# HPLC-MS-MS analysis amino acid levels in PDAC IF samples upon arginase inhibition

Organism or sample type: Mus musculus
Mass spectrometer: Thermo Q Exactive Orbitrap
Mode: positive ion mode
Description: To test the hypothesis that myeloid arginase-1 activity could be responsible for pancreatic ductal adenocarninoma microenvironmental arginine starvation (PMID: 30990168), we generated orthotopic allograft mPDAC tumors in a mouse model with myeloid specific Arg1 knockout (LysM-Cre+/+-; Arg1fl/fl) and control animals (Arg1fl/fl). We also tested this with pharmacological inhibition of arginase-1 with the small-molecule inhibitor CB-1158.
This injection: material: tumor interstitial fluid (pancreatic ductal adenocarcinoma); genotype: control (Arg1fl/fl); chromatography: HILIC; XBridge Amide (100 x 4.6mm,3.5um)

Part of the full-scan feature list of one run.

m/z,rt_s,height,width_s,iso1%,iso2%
227.9699,408,1.6e5,10,-,-
206.0772,408,1.4e5,17,-,-
225.0719,408,1.3e5,20,-,-
112.1121,408,1.2e5,27,-,-
243.9440,408,1.2e5,10,-,-
360.9576,408,1.2e5,10,-,-
98.9748,408,1.1e5,26,-,-
154.2153,408,9.1e4,24,-,-
226.0820,408,9.0e4,8,-,-
210.2666,408,8.8e4,7,-,-
332.9904,408,8.2e4,6,-,-
206.0272,408,7.2e4,11,-,-
300.9459,408,6.6e4,10,-,-
127.1229,408,6.5e4,27,-,-
204.2200,408,6.4e4,10,-,-
270.9824,408,6.3e4,13,-,-
213.1595,408,5.9e4,14,-,-
236.9152,408,5.1e4,10,-,-
132.0768,408,4.2e4,17,-,-
82.0263,408,3.9e4,36,-,-
247.0040,408,3.8e4,8,-,-
340.1876,408,3.5e4,7,-,-
212.9573,410,7.2e5,8,-,-
181.0097,410,4.0e5,8,-,-
163.1089,410,3.5e5,10,-,-
276.0401,410,3.1e5,10,-,-
175.9988,410,3.0e5,10,-,-
235.0135,410,1.8e5,10,-,-
136.9897,410,1.4e5,11,-,-
160.0251,410,1.3e5,10,-,-
214.9554,410,9.0e4,8,-,-
371.0516,410,9.0e4,7,-,-
317.0162,410,9.0e4,6,-,-
272.0864,410,5.9e4,6,-,-
183.0244,410,5.5e4,20,-,-
148.0424,410,5.0e4,13,-,-
224.0879,410,5.0e4,19,-,-
344.9832,410,4.0e4,7,-,-
467.1890,411,2.4e5,6,-,-
120.1032,411,2.1e5,10,-,-
295.0345,411,1.4e5,8,-,-
136.3004,411,1.4e5,8,-,-
180.0323,411,1.3e5,11,-,-
114.0614,411,1.2e5,7,-,-
173.1167,411,1.1e5,6,-,-
177.0746,411,1.0e5,6,-,-
180.0420,411,9.2e4,8,-,-
442.9309,411,7.0e4,6,-,-
160.1159,411,6.7e4,35,-,-
259.0599,411,5.8e4,17,-,-
255.2064,411,5.7e4,8,-,-
240.9995,411,5.4e4,14,-,-
193.1335,411,4.7e4,10,-,-
155.1179,411,4.3e4,34,-,-
124.0240,411,4.1e4,20,-,-
96.9218,413,6.5e5,29,-,-
178.0721,413,4.8e5,10,6,-
121.0396,413,4.4e5,11,-,-
213.1959,413,4.0e5,7,-,-
114.8927,413,3.5e5,33,-,-
255.1448,413,2.5e5,4,-,-
129.1021,413,2.2e5,43,-,-
98.9187,413,1.8e5,27,-,-
183.0613,413,1.6e5,20,-,-
119.0352,413,1.3e5,9,-,-
213.9342,413,1.2e5,7,-,-
316.2738,413,9.6e4,8,-,-
232.9600,413,9.1e4,7,-,-
184.0455,413,8.7e4,17,-,-
221.1621,413,8.5e4,8,-,-
110.0349,413,7.3e4,10,-,-
137.7959,413,7.2e4,10,-,-
164.0680,413,6.6e4,6,-,-
444.9275,413,6.5e4,6,-,-
490.2845,413,6.0e4,11,-,-
116.8908,413,6.0e4,37,-,-
377.1436,413,5.5e4,7,-,-
104.1069,413,5.0e4,36,-,-
125.1073,413,4.8e4,35,-,-
141.0051,413,4.7e4,18,-,-
148.1330,413,4.4e4,16,-,-
326.1957,413,4.3e4,7,-,-
168.1230,413,4.3e4,26,-,-
155.0690,413,4.2e4,7,-,-
110.0600,413,3.2e4,35,-,-
295.0657,414,7.7e5,10,-,-
124.0869,414,7.1e5,10,7,-
192.1593,414,5.8e5,9,11,-
153.0899,414,5.5e5,7,-,-
117.1134,414,4.8e5,9,-,-
266.1384,414,3.7e5,6,-,-
115.0631,414,3.2e5,9,-,-
446.2589,414,2.6e5,7,-,-
196.0959,414,2.4e5,7,-,-
126.0662,414,2.2e5,7,-,-
407.1882,414,2.1e5,4,-,-
274.1646,414,2.1e5,6,-,-
146.1172,414,1.8e5,11,-,-
155.0871,414,1.7e5,11,-,-
451.2145,414,1.6e5,6,-,-
